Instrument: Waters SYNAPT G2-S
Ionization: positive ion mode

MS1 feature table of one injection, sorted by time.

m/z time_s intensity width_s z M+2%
263.125 370 7.6e3 29 - -
285.183 370 6.4e3 17 - -
115.055 370 6.0e3 17 - -
322.200 370 5.0e3 24 - -
163.076 370 3.6e3 25 - -
565.259 375 3.5e5 16 - -
457.203 375 7.8e4 12 - -
525.267 375 3.6e4 12 - -
365.120 375 1.2e4 33 - -
223.169 375 9.0e3 12 - -
149.096 375 7.7e3 21 - -
318.210 375 7.6e3 17 - -
360.273 375 6.8e3 29 - -
205.158 375 6.6e3 24 - -
255.210 375 6.0e3 16 - -
409.146 375 5.0e3 26 - -
351.140 375 3.7e3 24 - -
329.211 378 1.6e5 17 - -
281.136 378 4.9e4 26 - -
411.161 378 4.0e4 17 1 -
299.200 378 1.5e4 21 - -
269.189 378 1.2e4 26 - -
317.210 378 1.2e4 21 - -
235.131 378 1.1e4 17 - -
358.258 378 8.9e3 17 - -
145.101 378 5.9e3 46 - -
333.142 378 5.7e3 17 - -
121.101 378 5.5e3 29 - -
297.167 378 5.4e3 26 - -
398.253 378 5.3e3 17 - -
195.138 378 5.2e3 21 - -
217.032 378 4.8e3 50 - -
149.133 378 4.8e3 17 - -
251.179 378 4.7e3 29 - -
271.205 382 3.9e4 12 1 -
253.195 382 3.8e4 12 - -
505.239 382 2.7e4 16 - -
274.143 382 2.3e4 21 - -
201.054 382 1.7e4 16 - -
289.218 382 1.5e4 26 - -
249.185 382 5.7e3 16 - -
133.101 382 5.3e3 50 - -
233.117 382 4.7e3 16 - -
229.142 382 4.5e3 21 - -
171.117 382 4.4e3 21 - -
159.117 382 4.2e3 58 - -
323.183 382 3.9e3 41 - -
213.163 382 3.8e3 16 - -
367.136 387 3.0e4 17 - -
373.273 387 3.0e4 21 - -
267.122 387 1.3e4 33 - -
199.021 387 1.2e4 17 - -
476.190 387 9.9e3 26 - -
147.080 387 8.2e3 17 - -
277.142 387 8.0e3 17 - -
337.252 387 7.5e3 17 - -
191.106 387 6.5e3 41 - -
485.233 387 5.4e3 17 - -
389.119 387 3.9e3 17 - -
354.226 387 3.6e3 43 - -
413.177 390 6.7e4 17 1 5
356.243 390 5.9e4 12 1 -
549.265 390 4.0e4 26 1 8
287.200 390 2.8e4 22 - -
435.197 390 2.2e4 21 1 -
503.223 390 2.2e4 17 - -
197.081 390 1.6e4 26 - -
529.260 390 1.5e4 38 - -
344.243 390 1.5e4 26 - -
481.204 390 1.4e4 21 - -
293.135 390 1.2e4 17 - -
453.208 390 1.1e4 29 - -
237.147 390 8.3e3 17 - -
201.164 390 8.1e3 21 - -
333.242 390 7.2e3 33 - -
324.214 390 5.7e3 22 - -
265.141 390 5.3e3 26 - -
353.156 390 4.9e3 22 - -
161.133 390 4.8e3 62 - -
349.198 390 4.1e3 17 - -
179.143 390 3.7e3 29 - -
451.157 390 3.7e3 34 - -
335.185 390 3.7e3 22 - -
465.246 395 1.8e4 29 - -
439.193 395 1.4e4 38 - -
177.091 395 1.1e4 29 - -
237.185 395 6.1e3 26 - -
293.173 395 5.0e3 22 - -
451.193 399 7.1e4 17 1 -
353.247 399 3.8e4 17 - -
371.257 399 2.1e4 17 - -
335.235 399 9.9e3 26 - -
275.162 399 8.2e3 24 - -
189.164 399 7.2e3 17 - -
235.169 399 6.9e3 21 - -
504.278 399 6.5e3 12 - -
433.182 399 4.3e3 21 - -
450.213 399 4.1e3 17 - -
231.139 399 3.6e3 21 - -
245.153 399 3.6e3 21 - -
314.232 404 4.2e5 16 1 -
204.087 404 1.1e5 16 - -
138.055 404 9.7e4 21 - -
295.151 404 8.4e4 21 - -
459.218 404 3.3e4 21 - -
338.232 404 2.7e4 12 - -
318.171 404 6.4e3 16 - -
437.213 404 4.8e3 16 - -
535.249 404 4.0e3 41 1 -
355.263 407 6.9e4 21 1 -
589.296 407 2.2e4 25 - -
391.135 407 1.3e4 17 - -
377.155 407 8.5e3 21 - -
317.249 407 5.6e3 24 - -
213.146 407 5.4e3 12 - -
217.159 407 4.4e3 25 - -
353.193 407 4.3e3 24 - -
465.211 411 8.9e4 25 - -
358.258 411 4.7e4 12 1 -
357.278 411 1.9e4 17 - -
237.148 411 1.8e4 16 - -
319.189 411 1.2e4 16 - -
219.174 411 1.0e4 38 - -
229.125 411 8.3e3 24 - -
412.283 411 6.4e3 17 - -
435.197 411 6.2e3 24 - -
495.219 411 5.9e3 16 - -
414.299 411 4.8e3 46 - -
561.339 411 4.7e3 16 - -
579.350 411 4.4e3 21 - -
415.193 416 7.6e4 13 - -
369.241 416 5.6e3 17 - -
437.175 416 4.6e3 21 1 -
257.226 416 3.6e3 17 - -
441.208 420 2.1e4 17 1 -
251.127 420 1.9e4 17 - -
369.151 420 1.8e4 22 - -
485.234 420 1.8e4 22 - -
651.369 420 1.6e4 17 - -
340.248 420 7.4e3 17 - -
261.109 420 6.7e3 17 - -
511.250 420 5.2e3 17 - -
265.178 420 4.1e3 24 - -
233.190 420 4.1e3 29 - -
409.221 420 3.9e3 25 - -
549.303 420 3.6e3 17 - -
353.247 424 1.8e5 13 - -
429.260 424 1.1e5 17 - -
371.257 424 6.5e4 13 - -
255.210 424 2.1e4 17 - -
390.271 424 1.3e4 21 - -
489.244 424 1.0e4 17 - -
273.221 424 7.2e3 20 - -
393.151 424 7.1e3 22 - -
631.343 424 6.6e3 17 - -
341.248 424 6.5e3 12 - -
609.361 424 5.7e3 25 1 -
384.273 428 4.3e3 32 1 -
163.149 428 4.1e3 17 - -
443.223 433 1.0e5 15 1 6
555.307 433 3.7e4 15 1 7
513.264 433 2.5e4 20 - -
267.192 433 1.2e4 20 - -
467.221 433 5.5e3 15 1 -
537.264 433 5.1e3 25 - -
591.310 436 2.7e4 20 - -
357.277 436 2.7e4 24 - -
342.263 436 1.6e4 17 1 -
533.309 436 3.5e3 12 - -
279.231 440 6.5e3 24 - -
288.289 445 2.5e5 12 - -
355.262 445 7.7e4 17 - -
477.207 445 3.9e4 17 - -
373.272 445 2.2e4 28 - -
310.271 445 1.4e4 12 - -
370.204 445 1.3e4 17 - -
493.275 453 4.1e3 16 - -
471.255 456 7.3e3 20 - -
449.249 456 4.4e3 16 1 -
258.279 476 6.1e4 16 - -
316.321 476 1.8e4 13 - -
337.104 484 4.0e4 12 - -
307.188 484 4.5e3 16 1 -
359.240 493 1.2e4 16 1 -
332.331 496 1.4e4 15 - -
139.988 501 3.8e3 166 - -
289.154 509 1.3e4 16 - -
365.135 517 5.6e4 12 1 -
667.404 521 7.0e3 12 - -
395.239 521 5.6e3 29 - -
335.125 524 6.5e4 12 - -
595.345 524 4.7e4 20 3 -
566.329 524 4.3e4 25 - -
610.019 524 2.7e4 15 - -
586.328 524 2.0e4 20 - -
608.368 524 1.5e4 15 - -
556.978 524 8.5e3 12 - -
623.377 524 8.0e3 15 - -
793.471 524 7.7e3 12 - -
630.355 524 6.0e3 17 - -
535.325 524 3.6e3 25 - -
705.419 529 6.3e4 13 - -
683.404 529 4.3e4 17 - -
727.933 529 3.8e4 25 - -
749.445 529 2.9e4 17 2 -
507.295 529 2.7e4 17 3 -
735.418 529 2.2e4 29 - -
661.392 529 1.9e4 17 - -
478.277 529 1.6e4 17 - -
521.968 529 1.6e4 17 3 -
771.458 529 1.4e4 12 2 -
536.643 529 1.1e4 12 - -
520.317 529 6.8e3 17 - -
669.380 529 6.7e3 12 - -
527.293 529 5.8e3 12 - -
711.428 529 5.3e3 12 - -
491.299 529 4.8e3 13 - -
617.366 533 2.7e4 17 - -
573.341 533 2.2e4 17 1 -
639.376 533 1.8e4 24 1 -
625.358 533 9.7e3 20 - -
529.315 537 4.3e3 22 - -
683.432 541 3.8e4 20 - -
639.406 541 1.2e4 17 - -
815.510 541 1.1e4 13 - -
634.450 541 3.9e3 12 - -
228.232 541 3.7e3 20 - -
507.327 546 2.7e4 15 - -
551.353 546 1.6e4 15 - -
595.379 546 6.7e3 12 1 -
313.214 546 4.2e3 15 - -
368.425 549 6.9e3 12 - -
429.317 561 5.6e4 17 - -
473.343 561 4.1e4 17 - -
297.240 561 3.6e4 17 1 -
385.291 561 3.5e4 17 1 -
341.266 561 3.1e4 17 1 -
517.369 561 1.0e4 17 - -
443.333 561 5.4e3 25 1 -
487.359 561 4.6e3 28 1 -
399.307 561 4.3e3 28 1 -
427.244 566 7.6e3 13 - -
311.255 574 6.3e4 15 1 -
355.281 574 1.8e4 15 1 -
327.229 574 3.9e3 15 - -
337.234 578 1.3e4 12 - -
531.385 578 5.9e3 12 1 -
270.279 581 6.4e3 15 - -
282.279 581 3.5e3 28 - -
170.096 590 6.7e3 246 - -
550.626 594 1.7e4 13 - -
325.271 594 1.2e4 20 - -
311.126 594 4.4e3 25 1 -
369.296 598 2.6e4 16 1 -
413.322 598 1.7e4 16 - -
457.348 598 9.1e3 16 - -
383.312 618 3.8e3 16 - -
229.141 623 6.1e3 245 - -
413.265 638 2.3e4 15 1 -
429.239 638 1.3e4 15 1 9
393.296 638 7.7e3 12 1 -
173.079 646 6.8e3 249 - -
441.296 666 3.8e3 28 1 -
457.269 666 3.7e3 20 1 -
215.125 702 3.8e3 245 1 -
684.200 707 4.4e3 16 1 50
610.182 710 1.2e4 16 1 41
701.406 743 5.0e3 15 - -
537.353 743 3.7e3 20 - -
124.087 766 1.6e4 248 - -
217.105 766 6.0e3 245 - -
102.128 790 3.9e3 17 - -
242.925 794 1.4e4 17 - -
158.964 794 6.6e3 20 - -
128.144 794 4.4e3 17 - -
122.925 794 3.9e3 17 - -
226.951 799 1.5e4 17 - -
362.925 799 8.2e3 17 - -
430.912 799 7.2e3 17 - -
378.899 799 7.1e3 17 - -
230.140 799 6.2e3 15 - -
106.951 799 4.2e3 17 - -
582.860 799 4.0e3 12 - -
514.873 799 3.7e3 12 - -
194.117 799 3.6e3 15 1 -
118.086 802 9.6e3 12 - -
332.140 802 5.8e3 12 1 -
140.068 802 5.3e3 24 - -
141.984 806 1.3e4 12 - -
115.964 806 1.1e4 12 - -
214.917 806 9.4e3 12 - -
117.960 806 4.2e3 12 - -
137.964 806 3.6e3 12 - -
125.986 811 9.2e3 16 - -
141.959 819 3.7e3 44 - -
113.964 827 2.0e4 44 - -
137.988 834 1.6e4 47 1 -
